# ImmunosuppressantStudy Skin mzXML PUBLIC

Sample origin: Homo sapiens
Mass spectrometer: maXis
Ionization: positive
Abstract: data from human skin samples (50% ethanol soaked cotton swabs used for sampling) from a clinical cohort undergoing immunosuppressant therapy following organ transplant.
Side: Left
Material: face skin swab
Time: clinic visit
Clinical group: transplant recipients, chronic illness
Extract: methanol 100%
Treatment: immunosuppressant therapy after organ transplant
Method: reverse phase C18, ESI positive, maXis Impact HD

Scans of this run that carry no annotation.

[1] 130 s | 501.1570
n|Mass|relative abundance
1|84.0805|7
2|137.0603|18
3|154.0672|7
4|163.0307|7
5|169.0446|12
6|185.0811|8
7|209.1225|7
8|227.9986|6
9|259.0567|9
10|265.1371|8
11|269.0949|7
12|278.1502|7
13|281.1107|9
14|283.1516|14
15|289.0457|7
16|305.9782|7
17|332.0775|7
18|333.0108|7
19|336.0996|7
20|387.1390|8
21|401.0742|8
22|501.1550|100

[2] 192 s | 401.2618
n|Mass|relative abundance
1|89.0604|100
2|102.0690|15
3|133.0850|63
4|145.0184|9
5|163.0303|20
6|177.1125|29
7|196.0884|8
8|207.0494|9
9|217.1060|8
10|218.0963|16
11|225.0693|9
12|227.1062|10
13|233.0724|15
14|240.1112|15
15|243.1221|10
16|251.0729|7
17|262.1281|18
18|277.0976|18
19|283.1672|9
20|298.0598|8
21|305.1574|12
22|321.1177|11

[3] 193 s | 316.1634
n|Mass|relative abundance
1|44.9609|5
2|78.0447|5
3|91.0543|4
4|97.0639|5
5|105.0702|7
6|107.0493|100
7|108.0532|9
8|109.0658|5
9|121.0670|9
10|133.0661|38
11|134.0682|13
12|156.0858|5
13|177.1301|5
14|182.0673|9
15|186.1474|5
16|192.0928|5
17|193.1544|5
18|211.0736|7
19|220.0760|5
20|233.0966|6
21|268.1904|5
22|277.1050|5

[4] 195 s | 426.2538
n|Mass|relative abundance
1|89.0610|70
2|95.0895|13
3|125.0922|12
4|133.0859|100
5|163.0297|12
6|177.1131|35
7|178.1136|12
8|183.0773|12
9|196.0842|12
10|205.0892|13
11|207.0568|18
12|233.0711|20
13|240.1113|12
14|249.1150|21
15|251.0795|15
16|262.1225|24
17|277.0976|22
18|303.1183|15
19|347.1387|12
20|351.2126|12
21|395.1933|13
22|403.2080|25

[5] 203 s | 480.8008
n|Mass|relative abundance
1|73.0303|8
2|84.9629|9
3|87.0450|22
4|89.0614|78
5|90.0631|15
6|133.0862|100
7|134.0928|13
8|153.0873|9
9|159.1014|13
10|177.1110|48
11|181.0796|8
12|190.1160|9
13|195.1151|13
14|215.1056|9
15|221.1413|16
16|239.1486|12
17|251.1653|8
18|265.1655|10
19|266.1334|8
20|283.1747|27
21|419.2282|8
22|479.2464|12

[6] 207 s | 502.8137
n|Mass|relative abundance
1|87.0461|20
2|89.0604|56
3|89.0812|11
4|102.0680|30
5|124.0880|11
6|131.0719|11
7|133.0853|100
8|134.0891|10
9|151.0956|11
10|175.0922|15
11|177.1123|56
12|179.0701|14
13|199.0970|14
14|221.1200|12
15|221.1407|10
16|239.1496|13
17|261.1056|12
18|280.1131|10
19|283.1736|21
20|375.2146|12
21|435.2105|11
22|501.2693|10

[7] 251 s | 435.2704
n|Mass|relative abundance
1|110.1018|6
2|121.0582|6
3|122.0418|8
4|141.0721|6
5|160.0969|7
6|167.0703|8
7|175.0980|7
8|183.0870|6
9|186.1282|6
10|208.0725|7
11|229.1425|6
12|234.0795|7
13|254.0297|6
14|329.1033|6
15|377.2268|14
16|391.2033|7
17|415.2086|6
18|417.2573|14
19|418.2675|6
20|433.2216|8
21|433.2606|20
22|435.2715|100

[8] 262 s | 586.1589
n|Mass|relative abundance
1|89.0613|65
2|102.0687|21
3|133.0869|69
4|146.0926|17
5|175.0966|21
6|177.1118|100
7|195.1234|23
8|210.1165|21
9|221.1368|37
10|251.0788|35
11|265.1649|18
12|283.1761|30
13|287.1438|21
14|288.1515|25
15|305.1530|18
16|306.1535|17
17|349.1773|17
18|393.2060|16
19|437.2387|21
20|481.2587|18
21|526.2924|18
22|527.2941|17

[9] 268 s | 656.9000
n|Mass|relative abundance
1|73.0312|11
2|80.0536|15
3|87.0460|32
4|89.0611|74
5|102.0683|12
6|113.0591|16
7|115.0782|14
8|124.0798|15
9|133.0867|100
10|134.0903|20
11|146.0932|14
12|177.1117|88
13|178.1151|15
14|221.1384|26
15|222.1434|12
16|273.1869|12
17|283.1715|34
18|327.1976|18
19|339.1705|13
20|481.2619|11
21|567.3019|13
22|613.3416|12

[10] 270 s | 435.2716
n|Mass|relative abundance
1|81.0838|5
2|105.0675|4
3|109.0678|4
4|125.0610|4
5|136.0744|4
6|146.1046|5
7|150.0985|4
8|160.0793|6
9|173.1007|4
10|189.0932|4
11|193.1208|5
12|209.2231|7
13|237.0841|4
14|249.1411|5
15|262.1525|4
16|277.1711|4
17|278.0670|4
18|316.2030|5
19|401.2216|4
20|417.2665|8
21|433.2550|16
22|435.2708|100

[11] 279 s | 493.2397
n|Mass|relative abundance
1|131.0893|6
2|135.1151|10
3|155.0953|7
4|179.1181|8
5|183.1030|6
6|191.1043|6
7|203.0306|6
8|215.1392|6
9|249.1091|56
10|250.1150|9
11|267.1232|8
12|272.1088|7
13|304.1591|8
14|305.1356|28
15|306.1381|9
16|328.1229|7
17|333.1671|10
18|457.1608|6
19|470.7279|6
20|477.2486|9
21|491.2694|8
22|493.2411|100

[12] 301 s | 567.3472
n|Mass|relative abundance
1|97.1024|39
2|125.0960|59
3|133.0874|28
4|135.0798|29
5|143.1064|28
6|183.1009|46
7|189.1161|32
8|211.0977|37
9|227.1260|25
10|245.1376|24
11|249.1044|24
12|275.2188|26
13|359.2448|32
14|360.2456|31
15|381.2235|47
16|382.2307|23
17|387.2323|41
18|409.2184|99
19|530.3400|24
20|565.2905|48
21|565.3669|49
22|567.3473|100

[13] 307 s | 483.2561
n|Mass|relative abundance
1|95.0547|7
2|113.0975|7
3|125.0959|12
4|126.1055|7
5|167.1039|12
6|167.1296|7
7|171.1074|7
8|189.1123|15
9|199.1167|8
10|210.0162|8
11|235.0892|10
12|239.1238|29
13|267.1201|29
14|273.1532|8
15|285.2022|7
16|287.2068|8
17|295.1500|14
18|313.1495|7
19|343.1500|8
20|431.2872|7
21|481.2824|10
22|483.2545|100

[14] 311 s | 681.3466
n|Mass|relative abundance
1|99.0835|8
2|125.0590|8
3|125.0981|13
4|133.0852|10
5|184.0738|11
6|197.0876|8
7|219.1053|17
8|227.1315|17
9|267.1204|29
10|268.1204|13
11|275.2156|8
12|335.1587|8
13|397.2234|13
14|437.2118|15
15|438.2158|10
16|439.2216|15
17|439.3190|8
18|493.2401|28
19|678.3884|9
20|679.3293|22
21|679.3828|18
22|681.3466|100

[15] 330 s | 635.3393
n|Mass|relative abundance
1|93.0682|12
2|107.0866|12
3|146.1071|10
4|153.0896|41
5|161.0938|10
6|227.1297|10
7|249.1079|26
8|261.1508|10
9|267.1198|11
10|277.1812|10
11|285.1573|11
12|367.1233|10
13|391.2444|10
14|411.3288|11
15|416.2366|13
16|429.2469|14
17|447.2337|33
18|475.2343|15
19|486.6523|11
20|632.3992|11
21|633.3599|35
22|635.3386|100

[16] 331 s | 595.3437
n|Mass|relative abundance
1|107.0901|16
2|125.0983|9
3|145.0938|9
4|147.0208|11
5|197.1405|10
6|199.1464|11
7|205.0859|11
8|209.1114|21
9|223.0995|9
10|239.1276|14
11|306.1872|11
12|339.2124|10
13|387.1859|10
14|400.1375|10
15|405.2040|10
16|407.2421|25
17|409.2215|17
18|435.2449|11
19|437.2144|10
20|579.3484|15
21|593.3284|22
22|595.3447|100

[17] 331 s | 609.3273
n|Mass|relative abundance
1|95.0516|19
2|125.0944|11
3|143.1029|14
4|195.0984|20
5|207.1429|12
6|227.1284|11
7|243.0080|10
8|284.1941|11
9|305.1383|13
10|305.1826|10
11|321.1547|11
12|373.1229|10
13|399.2438|11
14|411.2318|12
15|421.2184|31
16|437.2277|10
17|439.2302|29
18|441.1904|11
19|453.2346|11
20|464.2217|12
21|607.3354|16
22|609.3257|100

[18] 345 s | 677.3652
n|Mass|relative abundance
1|97.1012|6
2|137.1311|6
3|153.0901|8
4|165.0911|6
5|175.1504|8
6|184.0692|7
7|185.1433|6
8|195.1380|7
9|227.1314|13
10|228.1317|8
11|229.1566|10
12|249.1134|6
13|249.1468|6
14|307.2100|6
15|352.2358|7
16|435.2338|8
17|451.3337|6
18|465.2950|6
19|515.3164|17
20|675.3602|9
21|675.3785|8
22|677.3710|100

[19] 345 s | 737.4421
n|Mass|relative abundance
1|125.0846|7
2|125.0996|10
3|137.1344|7
4|211.0985|9
5|227.1269|11
6|231.1544|7
7|351.2116|10
8|353.2266|12
9|399.2397|7
10|406.1949|7
11|407.2335|11
12|409.2152|12
13|410.2251|7
14|420.2782|8
15|457.2495|7
16|549.3387|12
17|550.3370|8
18|565.2916|8
19|577.3327|13
20|701.4531|8
21|735.4254|26
22|737.4426|100

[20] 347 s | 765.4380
n|Mass|relative abundance
1|121.0975|6
2|143.1087|8
3|211.0978|10
4|227.1285|13
5|283.1541|6
6|333.2039|8
7|351.2217|8
8|352.2105|8
9|367.2526|7
10|401.2333|6
11|423.2024|5
12|437.2169|12
13|451.2565|5
14|455.2418|5
15|505.3477|6
16|511.2761|5
17|537.3433|5
18|577.3176|10
19|578.3378|7
20|747.3659|5
21|763.4230|14
22|765.4367|100

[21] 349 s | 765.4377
n|Mass|relative abundance
1|123.0779|7
2|165.0923|6
3|175.1134|8
4|184.0717|10
5|189.1114|8
6|193.1186|9
7|227.1269|30
8|228.1284|6
9|249.1874|8
10|275.1588|7
11|351.2098|16
12|399.2408|9
13|437.2083|17
14|461.2856|8
15|477.2425|9
16|577.3314|21
17|579.3472|11
18|662.3485|6
19|665.3665|9
20|747.3909|8
21|763.4159|20
22|765.4362|100

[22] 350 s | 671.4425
n|Mass|relative abundance
1|106.0750|9
2|167.1038|18
3|193.1525|10
4|205.1072|13
5|223.1353|15
6|225.1479|12
7|227.1292|10
8|235.1318|10
9|241.1582|9
10|263.1627|11
11|267.1316|11
12|274.9542|9
13|279.1772|11
14|285.1012|10
15|307.2055|11
16|421.3067|9
17|449.3060|9
18|469.3225|11
19|485.3311|14
20|498.2124|13
21|669.3644|11
22|671.4501|100

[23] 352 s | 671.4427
n|Mass|relative abundance
1|107.0887|14
2|115.0756|9
3|153.1638|9
4|163.0866|9
5|168.0757|8
6|179.0061|10
7|217.1903|9
8|227.1282|11
9|229.1366|8
10|231.1436|9
11|239.0445|8
12|249.1855|9
13|275.1591|9
14|297.2240|8
15|417.2223|12
16|419.2863|9
17|629.4424|8
18|651.4128|13
19|668.3765|11
20|669.3813|18
21|669.4354|17
22|671.4456|100

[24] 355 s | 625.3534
n|Mass|relative abundance
1|139.0749|6
2|151.1153|9
3|163.1126|6
4|227.1280|11
5|239.1270|9
6|269.9365|6
7|289.1847|7
8|297.1840|6
9|351.9603|9
10|435.3206|6
11|437.2509|13
12|438.2528|6
13|457.9951|7
14|465.2438|10
15|540.0076|12
16|542.0132|7
17|605.3970|7
18|622.0281|100
19|623.0346|31
20|623.3737|16
21|623.4340|12
22|625.3572|49

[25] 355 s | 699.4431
n|Mass|relative abundance
1|121.0999|4
2|145.1036|4
3|148.1216|3
4|163.1087|3
5|184.0778|3
6|193.1212|4
7|209.1139|3
8|217.1218|3
9|229.0191|3
10|231.0610|3
11|231.1427|3
12|249.1089|4
13|249.1481|3
14|359.1882|4
15|385.2176|5
16|391.2013|4
17|397.2152|4
18|501.2892|4
19|605.4214|7
20|696.4379|6
21|697.4325|15
22|699.4437|100

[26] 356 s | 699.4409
n|Mass|relative abundance
1|97.0620|6
2|125.0945|5
3|133.0877|9
4|147.0789|5
5|157.1201|5
6|164.1183|5
7|183.1033|5
8|209.1601|5
9|223.1266|5
10|227.1294|9
11|228.1310|5
12|245.1471|7
13|277.2245|5
14|309.2759|9
15|397.2827|5
16|433.2665|5
17|523.3386|5
18|597.3190|6
19|605.4143|9
20|683.4177|5
21|697.4189|17
22|699.4416|100

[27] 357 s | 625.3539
n|Mass|relative abundance
1|125.0932|7
2|135.0844|7
3|187.1146|7
4|213.1183|6
5|217.1200|8
6|225.1614|6
7|227.1314|8
8|236.1191|5
9|351.2650|6
10|409.2246|7
11|413.9718|6
12|455.9850|8
13|465.2583|5
14|477.9860|9
15|540.0065|24
16|558.0134|9
17|621.9444|7
18|622.0291|100
19|623.0303|34
20|623.3096|10
21|623.3838|19
22|625.3489|10

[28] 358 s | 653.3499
n|Mass|relative abundance
1|95.0827|8
2|136.9936|5
3|141.0911|6
4|153.0888|7
5|188.1047|5
6|189.1125|6
7|210.1172|8
8|211.0942|16
9|227.1255|10
10|239.0969|5
11|239.1265|9
12|245.0644|6
13|309.1809|6
14|437.2131|23
15|444.2677|7
16|465.2445|37
17|466.2471|7
18|483.3017|6
19|609.3259|8
20|651.3906|12
21|651.4517|6
22|653.3499|100

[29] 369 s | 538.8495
n|Mass|relative abundance
1|79.0470|4
2|107.0865|7
3|109.0997|8
4|125.0965|4
5|133.0838|6
6|151.1126|4
7|157.0999|4
8|191.1800|4
9|214.1223|4
10|227.1993|100
11|228.2007|13
12|239.1613|7
13|250.1469|5
14|257.1943|4
15|291.2046|4
16|377.2127|5
17|387.2561|5
18|428.2029|4
19|476.1996|5
20|519.3364|5
21|536.3193|7
22|537.3406|15

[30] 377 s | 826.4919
n|Mass|relative abundance
1|87.0480|9
2|107.0845|9
3|125.0953|19
4|135.0797|9
5|155.1095|8
6|175.1003|8
7|177.1123|9
8|178.1279|8
9|189.1114|34
10|227.1281|68
11|228.1290|22
12|245.1378|100
13|246.1384|11
14|313.2729|79
15|314.2731|19
16|315.2778|8
17|483.3640|50
18|484.3719|16
19|485.3814|8
20|822.5029|9
21|823.4933|10
22|824.4780|8

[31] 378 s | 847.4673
n|Mass|relative abundance
1|125.0989|4
2|133.0861|5
3|143.1089|4
4|151.0662|4
5|177.0902|5
6|184.0714|11
7|185.0512|4
8|190.1133|4
9|227.1251|6
10|229.1496|5
11|245.1388|6
12|289.1803|4
13|347.0932|4
14|395.3279|4
15|404.3031|4
16|429.1655|9
17|591.2279|14
18|659.3669|8
19|751.5226|4
20|845.0195|4
21|845.4965|4
22|847.4643|100

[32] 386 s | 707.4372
n|Mass|relative abundance
1|133.0862|86
2|149.1330|41
3|171.1023|35
4|184.0738|56
5|211.1004|38
6|227.1321|39
7|243.1478|33
8|249.1511|36
9|271.1700|36
10|283.1793|42
11|283.2626|100
12|291.1894|36
13|293.2131|34
14|321.1997|34
15|353.2270|44
16|393.2224|41
17|409.2171|35
18|465.3024|47
19|487.1400|36
20|661.3475|37
21|704.3261|40
22|705.4091|95

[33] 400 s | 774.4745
n|Mass|relative abundance
1|89.0592|10
2|133.0848|20
3|166.0872|4
4|177.1095|12
5|188.1000|5
6|221.1359|6
7|283.2594|100
8|284.2625|22

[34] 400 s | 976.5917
n|Mass|relative abundance
1|89.0589|5
2|133.0849|14
3|177.1096|14
4|221.1345|6
5|283.1729|5
6|283.2588|100
7|284.2619|12
8|377.2129|5

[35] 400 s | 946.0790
n|Mass|relative abundance
1|89.0590|8
2|117.0896|7
3|133.0852|20
4|177.1097|13
5|221.1358|4
6|283.1712|6
7|283.2599|100
8|284.2630|24

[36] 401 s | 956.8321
n|Mass|relative abundance
1|89.0587|6
2|133.0840|20
3|166.0881|4
4|177.1098|17
5|221.1353|7
6|283.2594|100
7|284.2620|25

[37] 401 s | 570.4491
n|Mass|relative abundance
1|89.0586|10
2|114.1318|5
3|121.0990|5
4|133.0848|41
5|151.1116|6
6|154.0947|5
7|175.0928|5
8|177.1086|13
9|178.1140|6
10|183.2049|5
11|189.1132|6
12|221.1331|6
13|255.2276|100
14|256.2317|22
15|283.2566|31
16|284.2628|10
17|313.2680|6
18|327.1969|5
19|371.2219|8
20|391.2050|5
21|427.2750|6
22|567.3747|5

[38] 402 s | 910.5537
n|Mass|relative abundance
1|89.0595|8
2|133.0843|24
3|166.0878|5
4|177.1096|10
5|221.1358|5
6|283.2593|100
7|284.2621|23

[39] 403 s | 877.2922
n|Mass|relative abundance
1|89.0593|7
2|133.0856|21
3|177.1116|12
4|221.1371|5
5|283.1745|5
6|283.2620|100
7|284.2645|21
8|285.2694|4

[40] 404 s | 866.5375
n|Mass|relative abundance
1|89.0598|6
2|133.0851|20
3|177.1124|17
4|221.1366|5
5|283.2621|100
6|284.2654|19

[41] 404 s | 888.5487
n|Mass|relative abundance
1|87.0458|8
2|89.0595|17
3|117.0909|6
4|133.0859|16
5|134.0863|5
6|144.0755|10
7|149.1237|5
8|177.1125|21
9|188.1034|8
10|191.1024|5
11|193.1201|4
12|210.1164|5
13|221.1136|5
14|221.1363|12
15|283.1747|6
16|283.2619|100
17|284.2640|25
18|311.2941|6
19|327.1983|7
20|421.2325|6
21|513.3306|5
22|673.2128|5

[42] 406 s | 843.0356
n|Mass|relative abundance
1|95.0886|5
2|117.0931|6
3|133.0872|16
4|168.1093|5
5|177.1126|9
6|255.2310|12
7|283.1746|7
8|283.2629|100
9|284.2669|24
10|377.2155|5
11|825.2399|4
12|839.5693|4

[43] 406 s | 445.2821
n|Mass|relative abundance
1|48.9110|4
2|93.0721|6
3|95.0881|8
4|97.1033|4
5|133.1013|8
6|197.1352|4
7|199.0636|4
8|215.1676|5
9|255.2325|18
10|256.2357|5
11|313.0980|4
12|393.2130|4
13|396.6957|4
14|427.3224|4
15|442.9748|4
16|443.2670|6
17|443.3342|100
18|443.4257|4
19|445.2775|9

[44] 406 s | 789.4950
n|Mass|relative abundance
1|89.0608|8
2|133.0866|15
3|166.0896|4
4|177.1119|15
5|283.1744|5
6|283.2631|100
7|284.2667|27
8|285.2690|5
9|377.2140|5

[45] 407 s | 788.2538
n|Mass|relative abundance
1|89.0607|7
2|133.0861|17
3|177.1134|8
4|221.1362|5
5|283.2628|100
6|284.2666|22
7|311.2962|4
8|333.1910|4
9|377.2141|5

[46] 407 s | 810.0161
n|Mass|relative abundance
1|87.0436|4
2|89.0613|5
3|97.1005|4
4|133.0861|10
5|134.0897|5
6|177.1124|14
7|178.1158|4
8|184.0735|6
9|188.1052|6
10|199.0884|4
11|221.1406|6
12|222.1446|4
13|239.1537|4
14|239.2390|8
15|283.1764|5
16|283.2633|100
17|284.2659|20
18|327.2958|5
19|333.1877|4
20|727.4161|5
21|758.9321|5
22|807.4824|5

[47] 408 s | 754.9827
n|Mass|relative abundance
1|87.0442|4
2|89.0603|10
3|117.0912|5
4|133.0855|17
5|144.0775|4
6|177.1123|11
7|221.1364|4
8|283.1750|6
9|283.2630|100
10|284.2663|22
11|311.2947|5

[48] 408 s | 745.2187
n|Mass|relative abundance
1|89.0611|5
2|133.0857|17
3|177.1124|11
4|221.1388|5
5|283.2621|100
6|284.2664|21
7|311.2946|7
8|377.2138|4
9|421.2433|4

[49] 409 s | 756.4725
n|Mass|relative abundance
1|89.0611|8
2|133.0852|29
3|134.0901|4
4|177.1129|14
5|221.1401|5
6|227.1274|4
7|239.1485|5
8|255.2324|10
9|283.1779|7
10|283.2625|100
11|284.2667|29
12|285.2696|4
13|311.2964|8
14|377.2132|5
15|421.2357|4

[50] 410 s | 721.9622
n|Mass|relative abundance
1|81.0683|4
2|89.0603|7
3|133.0859|14
4|134.0898|5
5|135.1050|5
6|177.1135|7
7|283.1767|5
8|283.2624|100
9|284.2662|29
10|285.2709|5
11|311.2940|10
12|333.1879|9
13|377.2178|7
14|703.9161|4

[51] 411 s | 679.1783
n|Mass|relative abundance
1|89.0609|10
2|102.0672|4
3|133.0859|19
4|146.0959|5
5|177.1134|13
6|221.1377|10
7|265.1610|4
8|281.2464|5
9|283.1776|8
10|283.2630|100
11|284.2664|18
12|297.2807|4
13|309.1866|4
14|311.2928|15
15|327.1969|6
16|333.1939|6
17|421.2434|6
18|435.3239|5
19|481.2607|5
20|485.3088|4
21|677.4338|7

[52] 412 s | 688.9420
n|Mass|relative abundance
1|117.0934|11
2|129.0928|14
3|133.0865|64
4|171.0996|14
5|177.1116|29
6|221.1403|24
7|227.1291|24
8|256.2312|15
9|283.1785|17
10|283.2634|100
11|284.2646|55
12|311.2920|28
13|312.2996|11
14|347.1951|11
15|347.2422|12
16|415.2329|16
17|421.2437|13
18|481.3569|16
19|513.3331|12
20|519.3373|12
21|629.3935|13
22|651.4493|12

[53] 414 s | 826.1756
n|Mass|relative abundance
1|89.0593|20
2|133.0862|30
3|146.1048|11
4|177.1124|54
5|189.1141|10
6|221.1364|13
7|254.1444|9
8|283.2631|100
9|284.2684|34
10|309.2855|13
11|311.2925|86
12|312.2928|14
13|333.1658|11
14|368.2196|9
15|375.2038|9
16|393.1931|10
17|407.2979|12
18|452.2479|9
19|749.8903|12
20|823.5060|11
21|824.4760|12
22|824.5192|13

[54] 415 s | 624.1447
n|Mass|relative abundance
1|89.0613|4
2|133.0865|7
3|133.1062|5
4|145.1028|4
5|177.1111|6
6|283.1796|6
7|283.2632|32
8|284.2648|11
9|311.2935|29
10|331.9503|5
11|351.9611|8
12|393.9758|5
13|413.9761|6
14|455.9891|5
15|475.9976|5
16|540.0067|20
17|541.0078|5
18|569.3102|5
19|621.4072|7
20|621.9348|6
21|622.0281|100

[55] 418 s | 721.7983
n|Mass|relative abundance
1|89.0617|5
2|90.0631|5
3|124.0838|5
4|133.0869|13
5|144.0744|4
6|177.1127|13
7|239.1440|6
8|283.1799|6
9|283.2628|100
10|284.2664|20
11|285.2710|6
12|311.2921|23
13|327.2876|5
14|377.2166|5
15|533.3336|5
16|719.4343|5

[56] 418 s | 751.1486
n|Mass|relative abundance
1|89.0615|8
2|113.0599|6
3|133.0862|26
4|144.0781|8
5|177.1114|18
6|188.1003|5
7|221.1385|8
8|283.1767|6
9|283.2628|15
10|311.2938|100
11|312.2967|29
12|313.3001|5
13|327.2007|5
14|377.2134|5
15|421.2448|5

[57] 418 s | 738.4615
n|Mass|relative abundance
1|89.0604|10
2|124.0792|4
3|133.0862|23
4|134.0891|4
5|177.1130|12
6|283.1728|7
7|283.2625|13
8|311.2941|100
9|312.2968|19
10|313.3024|7
11|377.2125|6
12|735.4558|7
13|735.5178|5

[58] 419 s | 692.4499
n|Mass|relative abundance
1|87.0455|4
2|89.0598|12
3|109.1033|6
4|124.0822|5
5|133.0851|15
6|177.1122|19
7|203.1278|4
8|227.1292|7
9|283.1807|4
10|283.2627|100
11|284.2670|21
12|311.2940|15
13|333.1901|6
14|377.2155|5
15|481.2538|4

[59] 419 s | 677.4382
n|Mass|relative abundance
1|89.0603|8
2|113.0578|6
3|131.0685|5
4|133.0860|14
5|144.0755|4
6|177.1116|8
7|205.1046|4
8|221.1371|5
9|227.1283|4
10|283.2625|100
11|284.2657|21
12|285.2684|7
13|311.2948|13
14|377.2141|4
15|421.2380|8
16|675.4402|7

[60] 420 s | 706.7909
n|Mass|relative abundance
1|87.0465|5
2|89.0605|9
3|117.0922|6
4|131.0694|5
5|133.0860|23
6|177.1120|20
7|221.1395|4
8|227.1284|6
9|239.1480|5
10|265.1631|6
11|283.1761|6
12|283.2636|23
13|284.1779|4
14|311.2946|100
15|312.2976|29
16|377.2122|4
17|421.2381|5
18|613.3328|4

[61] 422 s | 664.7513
n|Mass|relative abundance
1|89.0610|18
2|133.0872|11
3|138.1005|7
4|153.0906|6
5|177.1132|20
6|184.0728|10
7|189.1126|7
8|238.1185|6
9|238.1567|6
10|283.1749|6
11|283.2635|54
12|284.2642|13
13|287.1489|6
14|289.1678|6
15|311.2941|100
16|312.2961|34
17|331.1717|6
18|335.2578|10
19|369.2273|6
20|421.2482|7
21|437.2328|6
22|475.3097|9

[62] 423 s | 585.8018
n|Mass|relative abundance
1|87.0441|4
2|89.0597|8
3|109.0979|6
4|133.0858|24
5|146.0934|4
6|177.1113|18
7|199.0948|5
8|210.1117|5
9|221.1373|6
10|239.1480|4
11|265.1653|5
12|283.1781|7
13|283.2619|23
14|311.2932|100
15|312.2982|19
16|313.2975|5
17|333.1835|4
18|377.2130|7
19|507.2749|5
20|525.2864|5
21|569.3155|4

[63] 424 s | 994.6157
n|Mass|relative abundance
1|89.0602|9
2|133.0859|22
3|177.1108|13
4|221.1366|10
5|283.1770|4
6|311.2934|100
7|312.2960|37
8|313.2997|4
